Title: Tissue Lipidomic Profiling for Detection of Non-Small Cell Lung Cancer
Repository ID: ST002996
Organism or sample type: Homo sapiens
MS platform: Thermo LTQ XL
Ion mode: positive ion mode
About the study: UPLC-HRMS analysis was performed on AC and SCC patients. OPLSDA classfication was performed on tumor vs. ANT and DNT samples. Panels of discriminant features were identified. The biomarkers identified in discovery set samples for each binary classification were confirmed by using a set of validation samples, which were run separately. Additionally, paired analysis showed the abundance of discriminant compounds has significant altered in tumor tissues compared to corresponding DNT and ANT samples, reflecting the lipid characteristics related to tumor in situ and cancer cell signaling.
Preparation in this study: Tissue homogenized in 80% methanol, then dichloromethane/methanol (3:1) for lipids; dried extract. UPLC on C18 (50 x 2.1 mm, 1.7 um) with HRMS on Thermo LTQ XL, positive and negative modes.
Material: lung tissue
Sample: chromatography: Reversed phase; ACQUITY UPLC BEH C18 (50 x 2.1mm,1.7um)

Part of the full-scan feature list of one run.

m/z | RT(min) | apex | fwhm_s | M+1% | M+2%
694.5012 | 3.44 | 9.5e5 | 13 | - | -
580.5305 | 3.44 | 6.5e5 | 14 | - | -
877.5985 | 3.44 | 5.1e5 | 16 | - | -
412.3783 | 3.44 | 4.9e5 | 63 | - | -
560.5034 | 3.46 | 5.3e6 | 10 | 49 | -
625.4094 | 3.46 | 3.9e6 | 9 | 44 | -
683.4627 | 3.46 | 3.0e6 | 9 | 41 | -
647.3914 | 3.46 | 8.6e5 | 9 | - | -
849.5037 | 3.46 | 8.5e5 | 14 | - | -
851.5245 | 3.46 | 5.4e5 | 15 | - | -
623.5041 | 3.46 | 5.2e5 | 16 | - | -
428.3369 | 3.46 | 4.8e5 | 127 | - | -
906.5682 | 3.46 | 4.7e5 | 23 | - | -
755.5042 | 3.48 | 1.2e6 | 29 | - | -
692.4602 | 3.48 | 9.8e5 | 9 | - | -
776.5404 | 3.48 | 9.8e5 | 31 | - | -
861.6017 | 3.48 | 6.7e5 | 22 | - | -
656.4515 | 3.48 | 6.5e5 | 8 | - | -
830.5530 | 3.50 | 3.4e6 | 14 | 54 | -
832.5317 | 3.52 | 2.6e6 | 38 | - | -
816.5360 | 3.52 | 2.2e6 | 57 | 55 | -
445.3674 | 3.52 | 2.2e6 | 11 | 33 | -
619.4796 | 3.52 | 8.6e5 | 16 | - | -
728.5316 | 3.52 | 8.6e5 | 8 | - | -
850.5120 | 3.52 | 8.0e5 | 14 | - | -
890.5738 | 3.52 | 7.7e5 | 26 | - | -
601.5189 | 3.52 | 7.5e5 | 25 | - | -
668.4516 | 3.52 | 6.1e5 | 15 | - | -
711.4970 | 3.52 | 5.7e5 | 7 | 73 | -
271.2266 | 3.52 | 4.7e5 | 67 | - | -
756.5163 | 3.54 | 6.9e6 | 39 | 46 | -
670.4676 | 3.54 | 2.8e6 | 8 | 54 | -
806.5684 | 3.54 | 2.6e6 | 49 | - | -
848.5773 | 3.54 | 2.3e6 | 62 | - | -
794.5304 | 3.54 | 1.9e6 | 17 | 59 | -
774.5263 | 3.54 | 1.6e6 | 22 | 49 | -
502.4097 | 3.54 | 1.2e6 | 9 | - | -
793.5016 | 3.54 | 9.9e5 | 19 | - | -
388.3935 | 3.54 | 8.3e5 | 54 | - | -
878.5402 | 3.54 | 7.6e5 | 22 | - | -
585.4126 | 3.54 | 6.4e5 | 9 | - | -
653.4409 | 3.54 | 6.3e5 | 5 | - | -
545.4200 | 3.54 | 6.2e5 | 6 | - | -
500.4672 | 3.54 | 5.1e5 | 7 | - | -
854.5515 | 3.54 | 4.6e5 | 22 | - | -
780.5160 | 3.55 | 3.3e6 | 12 | 48 | -
509.3238 | 3.55 | 2.5e6 | 8 | 28 | -
530.4410 | 3.55 | 1.3e6 | 9 | - | -
516.4258 | 3.55 | 1.1e6 | 10 | - | -
713.5216 | 3.55 | 8.5e5 | 7 | - | -
877.5424 | 3.55 | 7.7e5 | 31 | - | -
520.4105 | 3.55 | 6.5e5 | 12 | - | -
796.6270 | 3.55 | 6.3e5 | 86 | - | -
780.5528 | 3.57 | 4.6e6 | 40 | 53 | -
786.5269 | 3.57 | 4.3e6 | 22 | 43 | -
468.4772 | 3.57 | 4.2e6 | 11 | 36 | -
335.2577 | 3.57 | 2.5e6 | 19 | 22 | -
846.5511 | 3.57 | 2.4e6 | 16 | - | -
802.5213 | 3.57 | 1.8e6 | 18 | 50 | -
383.3305 | 3.57 | 1.7e6 | 63 | - | -
901.5419 | 3.57 | 1.7e6 | 17 | 71 | -
658.5255 | 3.57 | 1.4e6 | 14 | 39 | -
760.5469 | 3.57 | 1.4e6 | 40 | - | -
769.5000 | 3.57 | 1.2e6 | 18 | - | -
936.5792 | 3.57 | 8.8e5 | 11 | 76 | -
912.5776 | 3.57 | 5.5e5 | 19 | - | -
297.2422 | 3.57 | 5.3e5 | 123 | - | -
880.5687 | 3.57 | 5.3e5 | 12 | - | -
768.5153 | 3.57 | 4.9e5 | 35 | - | -
644.5821 | 3.57 | 4.6e5 | 5 | - | -
762.5042 | 3.59 | 1.5e6 | 18 | 67 | -
663.4799 | 3.59 | 7.4e5 | 27 | - | -
463.3776 | 3.59 | 6.8e5 | 16 | - | -
431.3516 | 3.59 | 6.1e5 | 10 | - | -
1150.7254 | 3.59 | 4.8e5 | 19 | - | -
650.4750 | 3.63 | 8.1e6 | 11 | 38 | 9
860.5421 | 3.63 | 3.5e6 | 13 | 55 | -
820.5465 | 3.63 | 2.5e6 | 26 | 50 | -
804.5749 | 3.63 | 1.0e6 | 25 | 54 | -
868.6049 | 3.63 | 1.0e6 | 52 | 74 | -
616.4685 | 3.63 | 7.7e5 | 15 | - | -
125.0710 | 3.63 | 4.7e5 | 57 | - | -
191.0702 | 3.63 | 4.6e5 | 26 | - | -
600.5557 | 3.65 | 2.3e6 | 9 | 37 | -
810.5279 | 3.65 | 1.9e6 | 26 | 62 | -
352.3570 | 3.65 | 1.2e6 | 10 | - | -
843.5170 | 3.65 | 9.2e5 | 14 | - | -
825.5046 | 3.65 | 6.6e5 | 13 | - | -
705.5536 | 3.65 | 6.3e5 | 9 | - | -
855.5506 | 3.65 | 6.1e5 | 19 | - | -
517.3444 | 3.65 | 5.8e5 | 5 | - | -
295.2268 | 3.65 | 5.1e5 | 41 | - | -
695.5089 | 3.65 | 4.7e5 | 11 | - | -
597.4235 | 3.67 | 5.2e6 | 10 | 35 | -
566.4546 | 3.67 | 2.8e6 | 12 | 35 | -
633.4939 | 3.67 | 2.8e6 | 11 | 39 | -
613.3973 | 3.67 | 1.5e6 | 8 | - | -
786.5626 | 3.67 | 1.5e6 | 39 | 68 | -
826.5203 | 3.67 | 1.3e6 | 9 | 52 | -
866.5890 | 3.67 | 1.3e6 | 33 | - | -
607.4881 | 3.67 | 8.3e5 | 19 | - | -
291.2164 | 3.67 | 6.4e5 | 172 | - | -
751.4892 | 3.67 | 5.8e5 | 21 | - | -
761.5500 | 3.67 | 5.4e5 | 44 | - | -
634.5165 | 3.67 | 5.2e5 | 6 | - | -
807.5718 | 3.68 | 1.3e6 | 50 | - | -
594.4487 | 3.68 | 8.5e5 | 8 | - | -
443.4035 | 3.68 | 5.9e5 | 52 | - | -
385.2733 | 3.70 | 8.2e6 | 15 | 29 | -
748.5495 | 3.70 | 5.1e6 | 15 | 40 | -
700.4904 | 3.70 | 3.6e6 | 13 | 41 | -
698.5107 | 3.70 | 2.4e6 | 26 | 47 | -
548.4071 | 3.70 | 1.9e6 | 8 | 27 | -
784.5458 | 3.70 | 1.8e6 | 80 | - | -
758.5672 | 3.70 | 1.6e6 | 26 | 47 | -
612.1629 | 3.70 | 1.6e6 | 9 | 51 | -
786.5976 | 3.70 | 1.4e6 | 27 | - | -
419.3516 | 3.70 | 7.4e5 | 7 | - | -
610.4070 | 3.70 | 6.1e5 | 15 | - | -
648.4893 | 3.70 | 6.0e5 | 19 | - | -
981.6015 | 3.70 | 5.5e5 | 19 | - | -
1167.6983 | 3.70 | 4.9e5 | 8 | - | -
568.3855 | 3.70 | 4.7e5 | 10 | - | -
414.2593 | 3.70 | 4.6e5 | 5 | - | -
385.3503 | 3.72 | 4.5e6 | 116 | - | -
546.4259 | 3.72 | 1.3e6 | 10 | - | -
522.3923 | 3.72 | 9.2e5 | 12 | - | -
622.4785 | 3.72 | 5.3e5 | 10 | - | -
819.5161 | 3.76 | 5.2e6 | 16 | 43 | 12
688.5096 | 3.76 | 2.0e6 | 10 | - | -
422.3031 | 3.76 | 1.1e6 | 41 | - | -
556.5296 | 3.78 | 8.2e6 | 11 | 41 | -
538.4828 | 3.78 | 2.2e6 | 12 | 37 | -
800.5407 | 3.78 | 2.0e6 | 57 | - | -
498.4877 | 3.78 | 1.7e6 | 12 | 41 | -
642.5303 | 3.78 | 1.4e6 | 25 | 41 | -
841.4981 | 3.78 | 1.3e6 | 12 | 41 | -
647.4853 | 3.78 | 1.1e6 | 24 | - | -
788.5781 | 3.78 | 8.9e5 | 25 | - | -
605.4784 | 3.78 | 5.6e5 | 25 | - | -
725.5290 | 3.78 | 5.6e5 | 32 | - | -
738.5051 | 3.79 | 6.4e6 | 11 | 48 | -
722.5110 | 3.79 | 5.1e6 | 29 | 43 | -
808.5839 | 3.79 | 3.9e6 | 56 | - | -
618.4852 | 3.79 | 1.8e6 | 21 | 42 | -
368.3883 | 3.79 | 1.6e6 | 10 | - | -
429.4041 | 3.79 | 8.3e5 | 66 | - | -
415.3892 | 3.79 | 7.4e5 | 65 | - | -
810.5627 | 3.79 | 6.6e5 | 54 | - | -
598.5050 | 3.79 | 4.5e5 | 11 | - | -
512.4672 | 3.83 | 4.6e6 | 12 | 34 | -
801.5064 | 3.83 | 3.1e6 | 15 | - | -
443.4204 | 3.83 | 7.8e5 | 62 | - | -
386.2553 | 3.83 | 5.1e5 | 19 | - | -
297.2618 | 3.83 | 4.8e5 | 111 | - | -
764.5196 | 3.85 | 5.4e6 | 29 | 45 | -
783.4952 | 3.85 | 9.3e5 | 12 | - | -
562.5193 | 3.85 | 8.6e5 | 10 | 39 | -
668.5454 | 3.85 | 8.0e5 | 25 | 46 | -
552.4025 | 3.85 | 7.7e5 | 10 | - | -
852.5536 | 3.85 | 7.6e5 | 9 | - | -
675.4224 | 3.85 | 7.2e5 | 9 | - | -
717.5536 | 3.85 | 5.4e5 | 7 | - | -
803.5176 | 3.85 | 4.9e5 | 8 | - | -
653.4407 | 3.87 | 5.3e6 | 11 | 42 | 12
711.4937 | 3.87 | 4.2e6 | 11 | 43 | -
442.4001 | 3.87 | 2.1e6 | 63 | - | -
645.4698 | 3.87 | 1.1e6 | 15 | 40 | -
787.6021 | 3.87 | 6.8e5 | 22 | - | -
713.5214 | 3.87 | 6.1e5 | 8 | - | -
844.5349 | 3.87 | 5.5e5 | 20 | - | -
744.5590 | 3.87 | 4.8e5 | 44 | - | -
701.5202 | 3.89 | 2.2e6 | 9 | - | -
732.5152 | 3.89 | 1.6e6 | 36 | 48 | -
538.4255 | 3.89 | 1.4e6 | 12 | 48 | -
555.4521 | 3.89 | 9.6e5 | 10 | 45 | -
684.4841 | 3.89 | 8.5e5 | 11 | - | -
655.4906 | 3.89 | 7.6e5 | 27 | - | -
428.3844 | 3.89 | 6.5e5 | 58 | - | -
308.2947 | 3.89 | 4.7e5 | 21 | - | -
770.6125 | 3.89 | 4.4e5 | 26 | - | -
361.2733 | 3.91 | 6.5e6 | 21 | 23 | -
676.4907 | 3.91 | 3.7e6 | 29 | 45 | -
746.5044 | 3.91 | 1.4e6 | 22 | 38 | -
1110.7327 | 3.91 | 8.1e5 | 41 | 68 | -
733.4639 | 3.91 | 5.9e5 | 7 | - | -
857.5152 | 3.91 | 4.8e5 | 8 | - | -
311.2578 | 3.93 | 3.4e6 | 20 | 22 | -
776.2317 | 3.93 | 1.6e6 | 10 | 68 | 52
613.3976 | 3.93 | 1.4e6 | 13 | - | -
666.5294 | 3.93 | 9.6e5 | 21 | 50 | -
699.5433 | 3.93 | 7.5e5 | 19 | - | -
597.4236 | 3.96 | 3.7e6 | 11 | 39 | -
762.5302 | 3.96 | 2.8e6 | 20 | 47 | -
606.4838 | 3.96 | 2.1e6 | 16 | 37 | -
647.4222 | 3.96 | 1.7e6 | 11 | 47 | -
886.5562 | 3.96 | 1.6e6 | 15 | 57 | -
830.4505 | 3.96 | 1.3e6 | 10 | 77 | -
620.5000 | 3.96 | 1.2e6 | 12 | 38 | -
713.4937 | 3.96 | 1.2e6 | 20 | - | -
